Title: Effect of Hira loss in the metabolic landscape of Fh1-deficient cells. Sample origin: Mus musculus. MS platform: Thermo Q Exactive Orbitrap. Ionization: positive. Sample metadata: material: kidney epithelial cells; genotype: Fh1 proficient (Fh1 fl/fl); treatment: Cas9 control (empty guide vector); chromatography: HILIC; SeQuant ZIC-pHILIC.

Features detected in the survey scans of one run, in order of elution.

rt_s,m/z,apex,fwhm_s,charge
549,132.093,1.4e6,15,-
549,134.083,1.3e6,15,-
549,97.293,3.3e5,7,-
550,258.136,2.6e6,7,-
550,71.072,1.9e6,18,-
550,86.095,1.7e6,12,-
550,105.110,4.2e5,9,-
552,98.983,2.3e6,16,-
552,522.202,1.5e6,12,-
552,128.802,4.6e5,10,-
553,772.315,2.6e6,6,1
553,86.096,1.4e6,7,-
553,726.298,1.0e6,6,-
553,71.071,5.3e5,20,-
554,794.295,1.3e6,8,-
554,428.215,4.6e5,13,-
554,451.186,4.2e5,14,-
555,619.185,3.5e5,8,-
555,121.069,3.3e5,22,-
556,748.281,1.4e6,8,-
556,166.062,9.7e5,3,-
557,440.061,1.4e6,6,-
557,316.162,6.9e5,16,-
560,702.266,1.4e6,6,-
560,340.153,1.3e6,12,-
560,296.065,1.1e6,9,-
560,130.069,9.0e5,7,-
561,99.055,3.6e5,5,-
561,188.175,3.4e5,7,-
562,323.174,1.2e6,26,-
562,158.081,4.5e5,7,-
563,212.081,1.1e6,6,-
563,212.108,9.5e5,10,-
563,136.076,8.6e5,20,-
563,365.206,5.8e5,21,-
563,312.158,3.9e5,5,-
563,205.143,3.9e5,14,-
563,610.183,3.9e5,3,-
564,233.113,4.4e5,15,-
564,212.118,4.3e5,21,-
566,88.076,2.3e6,20,-
566,146.980,1.4e6,24,-
566,92.016,1.3e6,9,-
566,74.060,1.3e6,19,-
566,116.070,1.2e6,28,-
566,190.107,9.6e5,23,-
566,81.045,9.2e5,27,-
566,207.124,9.0e5,67,-
566,123.055,9.0e5,23,-
566,195.088,7.8e5,28,-
566,105.074,7.0e5,17,-
566,217.129,6.8e5,9,-
566,136.021,5.1e5,15,-
566,236.073,5.0e5,16,-
566,136.087,4.6e5,7,-
566,100.076,3.8e5,13,-
566,109.076,3.6e5,9,-
566,177.054,3.6e5,7,-
566,396.168,3.6e5,19,-
566,212.130,3.4e5,8,-
566,196.073,2.9e5,8,-
566,180.102,2.7e5,5,-
566,505.221,2.6e5,15,-
567,157.074,1.3e6,22,-
567,402.143,8.8e5,19,-
567,141.113,6.4e5,21,-
567,111.117,6.1e5,29,-
567,215.102,5.8e5,24,-
567,139.050,5.7e5,14,-
567,111.074,5.5e5,19,-
567,228.123,5.2e5,21,-
567,212.075,4.8e5,7,-
567,353.206,4.3e5,19,-
567,198.123,4.0e5,23,-
567,117.066,3.9e5,6,-
567,97.040,3.8e5,7,-
567,375.198,3.6e5,8,-
567,537.165,3.1e5,39,-
567,122.081,3.0e5,9,-
567,193.133,2.7e5,6,-
567,245.112,2.7e5,13,-
567,188.958,2.6e5,6,-
567,336.146,2.5e5,10,-
567,486.280,2.4e5,9,-
567,615.260,2.3e5,9,-
568,400.244,2.5e6,28,-
568,172.116,1.9e6,32,-
568,382.200,1.7e6,19,-
568,501.221,1.3e6,9,1
568,257.149,1.3e6,30,-
568,279.159,6.5e5,20,-
568,406.201,5.1e5,22,-
568,339.620,4.5e5,15,-
568,350.120,4.4e5,16,-
568,554.184,4.2e5,6,-
568,275.103,4.1e5,14,-
568,384.220,4.1e5,16,-
568,298.096,4.0e5,20,-
568,125.107,3.1e5,14,-
568,370.233,2.6e5,12,-
568,198.112,2.6e5,3,-
568,216.066,2.5e5,10,-
568,130.159,2.2e5,12,-
569,312.116,3.9e5,7,-
569,664.115,3.9e5,13,-
569,447.160,3.9e5,6,-
569,657.254,3.6e5,15,-
569,349.153,3.1e5,8,-
569,611.184,2.9e5,12,-
569,225.123,2.2e5,8,-
570,156.071,8.7e5,10,-
570,212.111,8.2e5,19,-
570,212.075,5.8e5,7,-
570,167.101,5.4e5,19,-
570,170.092,4.9e5,15,-
570,130.086,4.4e5,14,-
570,125.090,3.9e5,13,-
570,158.154,3.8e5,16,-
570,100.112,3.6e5,17,-
570,229.118,3.0e5,17,-
570,230.140,2.9e5,12,-
570,156.138,2.8e5,17,-
570,129.102,2.8e5,14,-
570,414.259,2.7e5,10,-
570,111.092,2.5e5,8,-
570,523.204,2.5e5,9,-
570,206.140,2.5e5,8,-
570,249.123,2.4e5,10,-
570,385.196,2.3e5,9,-
571,125.071,2.7e6,30,-
571,239.138,1.3e6,20,1
571,86.060,1.2e6,20,-
571,276.195,7.4e5,13,-
571,113.090,5.8e5,24,-
571,313.175,5.5e5,23,-
571,332.005,4.8e5,15,-
571,344.034,4.3e5,21,-
571,138.066,4.1e5,17,-
571,166.086,3.9e5,35,-
571,288.143,3.6e5,16,-
571,286.201,3.6e5,25,-
571,151.096,3.5e5,13,-
571,156.085,3.0e5,12,-
571,190.117,3.0e5,10,-
571,331.201,3.0e5,12,-
571,224.185,2.9e5,12,-
571,394.188,2.8e5,10,-
571,331.152,2.6e5,7,-
571,112.076,2.6e5,10,-
571,155.081,2.4e5,6,-
571,218.102,2.4e5,13,-
571,221.138,2.4e5,14,-
571,550.707,2.4e5,7,-
571,403.146,2.3e5,10,-
571,374.062,2.3e5,8,-
571,170.117,2.2e5,7,-
572,158.081,7.0e5,15,-
572,369.159,5.7e5,16,-
572,157.097,5.5e5,19,-
572,212.114,5.2e5,13,-
572,161.092,3.9e5,16,-
572,217.107,3.6e5,20,-
572,177.054,3.4e5,9,-
572,261.159,2.9e5,9,-
574,241.154,1.0e6,23,-
574,252.997,7.5e5,24,-
574,578.273,5.3e5,19,-
574,178.059,5.3e5,15,-
574,186.221,3.9e5,14,-
574,226.107,3.7e5,15,-
574,422.183,3.6e5,12,-
574,461.138,3.5e5,14,-
574,144.065,3.5e5,21,-
574,684.200,3.3e5,14,-
574,136.062,3.2e5,16,-
574,244.118,3.1e5,7,-
574,297.159,2.8e5,21,-
574,227.139,2.8e5,14,-
574,383.204,2.6e5,15,-
574,308.196,2.2e5,14,-
574,428.275,2.2e5,7,-
574,92.071,2.2e5,23,-
574,401.194,2.2e5,12,-
575,656.251,1.1e6,23,-
575,187.107,1.0e6,20,-
575,149.023,6.0e5,20,-
575,96.064,4.5e5,15,-
575,142.086,4.2e5,17,-
575,127.086,3.7e5,20,-
575,391.284,3.5e5,20,-
575,469.704,3.3e5,9,-
575,136.087,3.1e5,9,-
575,128.082,2.9e5,14,-
575,246.133,2.8e5,13,-
575,212.061,2.8e5,6,-
575,232.118,2.5e5,8,-
575,212.177,2.5e5,14,-
575,554.733,2.3e5,15,-
575,265.166,2.2e5,19,-
575,149.117,2.2e5,5,-
